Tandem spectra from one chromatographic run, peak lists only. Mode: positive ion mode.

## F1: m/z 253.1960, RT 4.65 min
MZ: [112.113,142.123,217.083,154.121,163.035,113.125,135.087,236.123,91.052,148.118,207.190,155.135,174.059,137.089,159.047,162.133,82.999,202.073,145.105,235.172,161.073,172.087,217.031,119.009,71.063,86.071,143.128,217.091,121.057,129.071,164.104,95.091,163.012,174.068,125.071,83.081]
intensity: [100,65,10,10,10,9,9,8,8,7,7,5,5,5,5,5,5,4,4,4,4,4,4,4,4,4,4,4,4,4,4,4,4,4,3,3]

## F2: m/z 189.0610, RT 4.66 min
MZ: [174.068,128.063,131.049,160.052,105.071,115.053,91.058,107.049,145.065,146.072,151.059,132.056,141.084,153.073,144.058,171.081,133.070,116.057,145.075,119.051,152.059,133.104,129.067,147.080,173.069,132.062,147.043,103.060,122.032,159.045,91.050,127.053,145.059,170.077,175.077,152.066]
intensity: [100,55,50,48,46,46,42,36,24,23,21,20,19,19,18,16,16,15,15,14,13,13,12,11,10,10,10,10,10,10,9,8,8,8,8,7]

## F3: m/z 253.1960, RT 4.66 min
MZ: [112.113,217.091,83.084,174.074,142.129,142.120,128.063,161.076,154.123,235.104,171.994,202.061,91.057,158.059,136.080,159.084,129.071,119.053,77.048,174.033,159.044,161.062,195.111,218.096,217.078,235.094,206.100,111.085,147.016,133.033,217.136,234.045,105.074,205.102,238.075,235.081]
intensity: [100,32,30,28,24,21,14,13,13,13,12,12,12,11,11,11,11,10,10,9,9,9,9,9,9,9,8,8,8,7,7,7,6,6,6,6]

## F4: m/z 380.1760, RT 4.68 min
MZ: [126.053,362.197,344.185,299.105,144.065,158.110,299.093,149.022,166.126,267.118,231.110,249.118,98.069,91.055,115.063,267.129,280.119,208.128,186.944,335.195,262.107,307.124,146.063,335.123,208.139,226.056,218.093,226.141,363.201,196.107,314.660,334.184,261.137,196.018,127.054,135.087]
intensity: [100,92,58,30,28,24,24,22,22,19,17,17,17,17,17,17,16,15,14,14,13,13,12,12,12,12,12,12,12,11,11,11,11,10,10,10]

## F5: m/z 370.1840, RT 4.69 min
MZ: [192.138,137.060,110.061,340.199,109.077,215.126,152.084,215.114,258.122,193.143,191.156,328.191,254.212,241.100,323.173,227.119,198.100,210.091,234.163,253.104,297.201,172.136,221.125,198.090,298.183,303.152,171.087,151.090,352.194,329.204,288.126,310.214,328.204,352.205,201.137,237.157]
intensity: [100,89,31,31,25,23,18,18,15,13,12,12,12,10,8,7,7,7,6,5,5,5,4,4,4,4,4,3,3,3,3,3,3,3,3,3]

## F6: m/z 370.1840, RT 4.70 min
MZ: [192.138,137.061,110.061,340.204,215.117,328.193,258.125,109.076,254.211,215.125,297.201,234.168,298.187,253.096,152.084,191.158,135.062,193.140,216.123,135.054,323.183,341.206,171.082,241.101,227.118,309.202,254.224,352.218,259.130,198.094,323.170,109.085,171.094,172.132,138.068,329.194]
intensity: [100,58,31,28,25,16,15,10,9,9,9,7,7,6,6,5,5,5,5,5,4,4,4,4,4,4,3,3,3,3,3,3,3,3,3,3]

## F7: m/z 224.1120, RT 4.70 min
MZ: [196.114,97.973,222.126,208.111,116.063,181.089,182.103,97.964,194.093,209.091,183.105,115.052,131.081,124.897,118.069,178.117,101.954,206.115,146.094,124.889,91.061,175.135,113.021,166.073,206.097,171.103,181.098,96.943,131.076,183.118,197.130]
intensity: [100,33,17,13,10,10,10,10,9,8,8,8,8,7,7,7,7,7,7,6,6,6,6,6,6,6,6,5,5,5,5]

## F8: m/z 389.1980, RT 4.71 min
MZ: [329.195,192.141,193.142,194.120,137.059,195.125,138.063,170.115,137.068,237.143,170.127,216.123,110.058,299.186,341.210,152.090,171.127,195.115,235.161,342.213,328.196,329.221,389.196,162.063,330.194,194.145,353.204,111.062,330.210,308.147,153.085,166.145,110.077,110.064,166.137,142.122]
intensity: [100,63,60,33,33,28,17,14,11,10,9,8,8,8,7,7,7,6,5,5,5,5,5,5,5,5,4,4,3,3,3,3,3,3,3,3]

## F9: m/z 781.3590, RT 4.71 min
MZ: [781.365,749.340,750.344,537.550,617.259,701.326]
intensity: [100,95,28,3,2,2]

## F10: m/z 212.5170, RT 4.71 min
MZ: [182.096,199.102,197.117,198.088,124.120,110.065,197.110,184.114,88.958,183.111,196.109,152.110,197.131,157.093,131.067,88.916,170.103,158.100,171.035,142.077,134.004,104.047,112.082,149.096,128.069,152.067,168.067,165.080,67.054,114.033,156.078,168.058,85.030,91.050,110.048,115.058]
intensity: [100,95,88,58,49,48,46,42,41,38,38,36,35,35,30,30,29,25,25,24,23,22,21,21,20,20,20,20,19,19,18,18,17,17,17,17]

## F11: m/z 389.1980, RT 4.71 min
MZ: [193.144,329.196,192.140,195.120,194.119,138.066,171.124,137.064,137.056,170.117,110.061,341.211,299.188,111.068,235.164,111.061,371.215,137.074,170.125,389.203,353.214,330.199,135.054,237.143,328.193,161.064,154.065,311.187,341.198,234.161,153.080,210.093,126.066,136.067,215.173,88.037]
intensity: [100,85,51,32,29,28,20,20,19,19,18,14,13,12,9,9,9,9,8,8,6,6,6,6,6,6,5,5,5,5,5,4,4,4,4,4]

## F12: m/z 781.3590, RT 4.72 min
MZ: [781.367,749.341,750.338,750.372,751.345,455.247,749.399,685.386,754.290,500.192,747.165]
intensity: [100,99,30,8,4,4,3,3,2,2,2]

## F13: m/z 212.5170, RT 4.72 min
MZ: [197.122,196.111,182.093,115.057,168.097,198.092,114.062,131.930,171.104,129.071,167.093,199.108,198.068,85.070,103.057,182.102,168.082,89.906,130.085,157.089,130.066,134.099,79.062,194.126,86.064,114.041,181.072,139.017,142.015,167.077,85.028,94.063,110.057,67.054,85.034,102.002]
intensity: [100,68,36,34,23,23,22,22,20,19,19,17,16,16,16,15,15,14,14,14,12,12,11,11,10,10,10,10,10,10,9,9,9,9,9,9]

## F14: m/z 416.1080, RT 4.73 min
MZ: [191.074,354.216,91.053,398.206,192.075,355.228,399.218,398.191,245.026,354.245,316.121,313.122,355.197,398.224,100.109,208.097,274.117,337.155,237.083,163.075,161.063,270.162,290.120,192.066,119.043,193.073,301.110,140.084,243.062,278.238,371.183,173.023,340.164,163.114,189.134,120.044]
intensity: [100,87,32,10,9,6,6,5,5,4,4,4,4,4,4,4,4,4,4,4,4,3,3,3,3,3,3,3,3,3,3,3,3,3,3,3]

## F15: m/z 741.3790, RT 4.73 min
MZ: [741.389,291.068,292.070,373.154,91.056,177.051,265.082,178.071,308.087,600.307,315.104,265.136,530.214,688.401,282.112,127.042,87.046,724.289,544.318,154.051,293.144,344.145,716.716,177.171,619.116,119.050,614.278,536.098,669.658,211.019,297.134,568.133,367.194,387.186,720.855,727.254]
intensity: [100,28,5,3,2,2,2,1,1,1,1,1,1,1,1,1,1,1,1,1,1,1,1,1,1,1,1,1,1,1,1,1,1,1,1,1]

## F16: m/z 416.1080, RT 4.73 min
MZ: [354.219,191.077,191.066,91.055,398.209,192.067,245.127,399.211,119.050,355.231,191.089,112.110,222.083,227.114,135.047,207.061,355.220,130.942,336.214,148.050,363.995,371.201,107.050,289.062,147.040,274.037,161.060,356.232,192.082,149.021,389.261,143.054,162.092,190.091,265.126,275.180]
intensity: [100,54,38,33,21,21,14,13,13,9,9,8,8,7,6,6,6,6,5,5,5,5,5,4,4,4,4,4,4,4,4,4,4,4,4,4]

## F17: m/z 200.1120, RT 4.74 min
MZ: [184.112,185.119,156.080,172.077,157.088,154.064,154.072,155.070,173.081,78.034,186.119,158.095,127.055]
intensity: [100,58,18,12,11,9,4,3,2,2,2,2,2]

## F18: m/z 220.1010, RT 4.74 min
MZ: [138.056,120.047,139.058,161.025,192.066,117.062,139.125,141.070,161.096,131.093,110.062,148.102,177.061,177.093,162.092,206.117,55.058,139.008,191.003,121.059,122.050,146.032,121.040,143.093,149.119,159.084,93.068,176.842,91.057,105.045,141.053,144.079,190.067,65.043,144.050,157.108]
intensity: [100,71,15,13,11,10,8,8,7,7,6,6,6,6,6,5,5,5,5,5,5,5,4,4,4,4,4,4,4,4,4,4,4,4,4,4]

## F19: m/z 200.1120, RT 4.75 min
MZ: [184.112,185.119,156.083,154.066,172.076,157.086,186.125,128.060,155.070,78.032,157.097,158.097]
intensity: [100,56,25,20,18,11,6,3,3,3,2,2]

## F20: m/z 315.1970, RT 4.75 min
MZ: [114.091,114.096,104.109,151.122,104.103,96.081,91.056,131.092,152.129,214.066,98.060,253.054,131.111,187.076,115.096,157.095,112.111,124.010,234.046,275.178,167.075,224.096,139.137,167.042,137.058,215.049,245.093,246.086,106.070,130.090,133.080,220.099,211.003,184.966,216.038,95.083]
intensity: [100,32,25,11,11,8,8,7,7,6,6,5,5,5,4,4,4,4,4,4,4,4,4,4,3,3,3,3,3,3,3,3,3,3,3,3]

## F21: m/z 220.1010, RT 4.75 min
MZ: [138.056,120.042,120.049,133.069,144.094,203.037,115.054,193.096,108.997,105.036,59.005,119.083,92.051,129.069,121.037,157.065,146.076,118.065,118.077,129.027,131.085,142.002,120.950,142.084,78.040,105.075,117.036,139.068,143.073,72.930,95.064,164.071,123.066,137.099,141.066,139.059]
intensity: [100,49,26,14,11,10,10,9,9,8,8,7,6,6,6,6,5,5,5,5,5,5,4,4,4,4,4,4,4,4,4,4,4,4,4,3]

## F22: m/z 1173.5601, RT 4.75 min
MZ: [1164.516,498.262,755.131,1143.280,975.767,1089.828,1151.972,680.252,864.700,1124.840,430.058,551.141,780.383,835.481,851.402,902.386,1011.459,1107.478,224.056,1112.302,1121.434,1167.505,171.121,859.766,1125.452,1167.224,133.113,328.117,700.085,766.577,795.124,827.792,1138.304,1146.236,290.767,687.404]
intensity: [100,82,75,70,66,64,61,59,59,57,55,55,55,55,55,55,55,55,52,52,52,52,50,50,50,50,48,48,48,48,48,48,48,48,45,45]

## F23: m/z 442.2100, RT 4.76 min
MZ: [360.167,385.187,425.215,273.122,382.217,213.158,342.139,100.113,114.096,343.129,414.174,360.146,184.079,104.108,182.157,388.230,231.107,115.098,402.309,385.172,209.070,187.104,111.045,381.231,250.093,345.139,105.871,361.153,424.233,126.053,398.312,181.125,246.156,290.184,403.228,208.071]
intensity: [100,67,35,33,31,31,30,29,26,24,24,20,20,19,19,18,18,16,16,15,14,14,13,13,13,12,12,12,11,11,11,11,10,10,10,10]

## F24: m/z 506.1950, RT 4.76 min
MZ: [354.135,372.145,244.060,272.056,355.136,373.153,142.124,326.136,170.116,170.124,270.076,373.140,273.042,245.053,336.125,352.150,98.102,332.674,424.158,462.289,488.212,242.039,218.116,298.153,259.097,142.135,336.146,119.020,217.043,489.201,254.045]
intensity: [100,60,36,29,17,14,11,10,8,5,5,4,4,4,4,4,4,4,4,3,3,3,3,3,3,2,2,2,2,2,2]

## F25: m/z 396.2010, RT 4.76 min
MZ: [354.215,272.142,314.147,247.180,314.160,162.065,162.051,235.186,165.106,379.260,153.099,138.092,332.099,122.104,350.195,273.147,228.163,191.078,240.000,379.086,248.186,247.194,315.133,120.085,355.215,114.089,262.160,378.199,256.133,138.102,153.111,163.059,361.218,154.115,207.073,262.142]
intensity: [100,92,65,50,47,45,35,33,30,25,23,23,16,14,14,13,13,12,12,12,12,11,11,11,11,10,10,10,10,9,9,9,9,9,9,9]

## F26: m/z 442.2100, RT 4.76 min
MZ: [360.152,385.187,273.122,333.148,425.217,343.137,104.108,397.238,100.111,424.260,184.069,368.091,100.118,374.121,398.325,424.307,352.671,361.180,255.107,282.194,245.109,362.178,383.962,228.159,426.213,123.084,238.187,254.079,250.178,260.188,259.183,339.060,333.222,425.176,253.070,325.059]
intensity: [100,65,47,47,43,30,29,25,22,18,18,16,16,16,16,15,15,15,14,14,12,12,12,11,11,11,10,10,10,10,10,10,9,9,9,9]

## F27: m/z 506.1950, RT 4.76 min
MZ: [354.135,372.145,272.056,244.061,170.118,355.139,373.147,326.141,352.156,273.038,270.081,273.056,488.226,70.070,488.204,142.119,336.121,171.127,114.097,275.134,327.149,218.119,203.039,245.059,324.148]
intensity: [100,54,30,29,18,14,12,10,7,6,5,4,4,3,3,3,3,3,3,3,3,3,2,2,2]

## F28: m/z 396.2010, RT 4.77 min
MZ: [314.148,272.139,138.093,354.216,162.059,235.183,247.176,153.102,314.160,247.189,165.105,315.155,140.108,163.061,296.136,355.235,342.240,287.141,273.137,355.217,137.045,269.132,116.083,227.117,315.138,378.219,295.113,164.138,210.130,114.092,126.052,269.094,109.066,123.086,100.111,289.093]
intensity: [100,95,83,76,57,54,48,46,45,43,41,32,23,23,17,15,15,15,14,13,13,13,11,11,11,11,10,10,9,9,9,9,9,8,8,8]

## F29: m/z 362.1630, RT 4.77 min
MZ: [302.260,136.127,280.156,262.037,314.220,199.073,167.076,302.094,244.133,280.136,322.197,198.096,275.171,345.183,114.100,234.146,101.115,116.072,229.068,217.135,286.098,113.109,169.091,279.986,305.151,102.054,208.101,344.226,345.169,136.079,169.067,175.097,215.086,262.146,275.109,289.037]
intensity: [100,99,88,87,79,72,64,64,62,59,58,57,57,54,50,50,49,46,46,45,45,43,43,43,43,41,41,41,40,39,39,39,39,39,39,39]

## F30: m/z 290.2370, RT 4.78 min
MZ: [272.259,254.245,118.087,254.259,149.101,229.244,208.132,262.182,209.134,273.257,249.171,106.086,109.102,192.137,102.100,274.216,273.277,102.092,170.008,219.065,83.049,83.086,208.140,180.137,228.233,118.097,244.095,255.238,188.142,105.074,107.086,142.070,209.056,164.077,147.083,139.078]
intensity: [100,12,10,10,9,8,8,8,7,7,7,6,6,6,6,6,6,6,6,5,5,5,5,5,5,4,4,4,4,4,4,4,4,4,3,3]

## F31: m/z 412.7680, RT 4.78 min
MZ: [114.094,323.235,206.124,268.715,155.129,213.199,210.160,210.149,268.217,196.168,230.234,148.124,228.162,220.183,265.194,289.084,159.061,339.271,115.094,227.173,245.189,325.133,177.025,206.117,100.112,252.143,95.088,100.121,212.181,326.300,115.106,266.114,377.100,310.242,195.200,223.151]
intensity: [100,31,25,21,19,19,18,17,17,16,15,14,14,13,13,13,12,12,11,11,11,10,10,9,9,9,9,9,8,8,8,8,8,8,8,7]

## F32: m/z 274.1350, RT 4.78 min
MZ: [98.025,116.037,98.035,219.161,185.096,192.110,183.078,70.034,83.091,95.086,198.112,173.098,91.053,131.083,215.036,83.053,200.907,70.028,260.076,79.062,133.104,197.101,251.118,180.104,143.031,146.074,155.091,192.142,60.084,119.090,93.072,122.056,113.844,125.076,160.046,257.081]
intensity: [100,32,16,11,9,9,9,8,8,7,7,6,6,6,6,6,6,6,5,5,5,5,5,5,5,5,5,5,5,5,4,4,4,4,4,4]

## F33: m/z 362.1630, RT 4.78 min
MZ: [282.337,184.132,166.118,187.080,187.073,157.113,179.076,262.142,345.174,269.108,239.153,114.091,216.100,199.081,109.101,233.135,135.082,261.993,154.088,191.052,137.968,223.072,262.149,114.097,142.125,287.128,281.159,161.102,299.171,148.048,280.139,96.046,151.043,165.106,167.085,303.204]
intensity: [100,81,77,55,47,44,44,43,42,37,37,35,33,33,32,31,30,30,28,28,27,27,27,27,23,23,23,23,23,22,22,21,21,21,21,21]

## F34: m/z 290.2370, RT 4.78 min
MZ: [272.261,208.134,88.077,273.272,119.084,79.055,145.108,219.069,228.232,126.140,190.124,229.161,118.085,117.073,147.117,274.222,217.142,209.132,112.116,55.050,150.133,258.122,274.210,106.085,114.099,195.143,102.059,70.066,151.131,192.133,91.057,163.129,93.074,144.100,149.122,164.106]
intensity: [100,18,16,14,11,10,10,10,9,9,9,8,8,7,7,7,6,6,6,6,5,5,5,5,5,5,5,5,5,5,5,5,4,4,4,4]

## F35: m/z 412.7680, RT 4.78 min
MZ: [114.092,268.224,220.183,268.714,213.199,210.146,136.080,309.257,209.170,196.169,228.164,268.208,241.163,326.278,148.130,111.048,266.122,155.127,115.095,395.080,162.124,212.175,331.195,262.143,323.255,277.202,182.160,205.163,220.195,322.246,100.114,340.271,148.122,117.143,141.095,172.045]
intensity: [100,28,20,17,15,14,13,13,13,12,12,12,12,11,11,10,10,10,9,9,8,8,8,7,7,7,7,7,7,6,6,6,6,6,6,6]

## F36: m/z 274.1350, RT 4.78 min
MZ: [98.024,229.085,183.080,180.100,172.041,80.012,98.064,180.114,91.054,98.014,192.140,192.184,193.132,87.046,165.067,215.068,67.054,125.096,200.065,116.039,132.039,152.145,176.110,208.116,94.038,135.114,172.109,213.166,109.056,148.076,163.039,229.163,73.028,120.086,138.098,145.088]
intensity: [100,32,29,19,19,18,15,15,14,14,13,13,12,12,12,11,11,11,10,10,10,10,10,10,9,9,9,9,9,9,9,9,8,8,8,8]

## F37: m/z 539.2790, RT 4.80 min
MZ: [523.391,340.265,341.246,413.351,114.093,522.402,410.306,523.374,300.266,210.151,505.377,266.223,410.293,283.245,392.299,357.284,513.788,422.084,227.179,228.166,503.246,522.245,219.129,366.138,480.313,266.039,521.300,224.124,263.131,300.273,453.185,227.171,395.345,499.150,521.330,379.293]
intensity: [100,65,61,52,46,38,38,37,27,26,21,20,20,19,19,17,15,15,14,13,12,12,12,11,11,11,11,10,10,10,10,10,10,9,9,9]

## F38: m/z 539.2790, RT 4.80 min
MZ: [523.382,341.242,340.267,523.407,210.149,300.267,410.303,276.164,283.242,505.374,323.236,396.333,392.303,505.395,241.153,357.290,392.287,269.108,114.089,478.812,413.356,434.759,166.126,170.070,522.415,341.262,322.246,393.284,522.393,323.226,283.231,196.168,436.690,224.129,522.250,309.059]
intensity: [100,84,62,59,54,47,47,46,44,40,38,35,34,33,31,30,29,27,26,25,24,23,22,21,19,19,19,18,18,18,16,16,15,15,15,14]

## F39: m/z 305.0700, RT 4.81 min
MZ: [223.141,224.128,247.067,206.120,249.057,248.129,141.060,169.092,247.053,124.059,224.121,155.050,105.074,151.041,136.075,225.147,168.014,180.106,223.121,134.101,230.136,123.064,189.018,91.050,182.039,289.146,172.089,172.100,178.130,184.119,221.146,265.142,161.096,133.106,152.069,171.018]
intensity: [100,95,67,63,45,38,36,35,34,33,31,30,28,26,24,23,22,22,22,21,21,21,21,20,19,19,19,19,19,18,18,18,17,16,16,16]

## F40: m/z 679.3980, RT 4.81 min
MZ: [133.087,177.114,89.065,221.140,89.059,87.044,89.054,455.316,90.064,89.069,131.077,619.302,638.208,649.262,503.143,191.048,636.311,531.168,575.183,178.120,178.110,560.287,131.069,464.782,609.279,310.105,201.118,183.157,445.180,661.766,673.989,451.248,321.077,581.310,276.170,277.208]
intensity: [100,39,19,18,17,15,12,9,9,8,7,7,6,6,6,6,5,5,5,5,5,5,5,5,4,4,4,4,4,4,4,4,3,3,3,3]

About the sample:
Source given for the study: cover crops
Study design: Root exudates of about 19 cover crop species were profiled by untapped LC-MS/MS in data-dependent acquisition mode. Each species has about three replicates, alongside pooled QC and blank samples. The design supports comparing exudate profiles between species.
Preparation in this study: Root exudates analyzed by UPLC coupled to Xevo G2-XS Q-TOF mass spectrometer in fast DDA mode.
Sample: material: root exudate
Data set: CoverCrop RootExudates LCMS/MS DDA
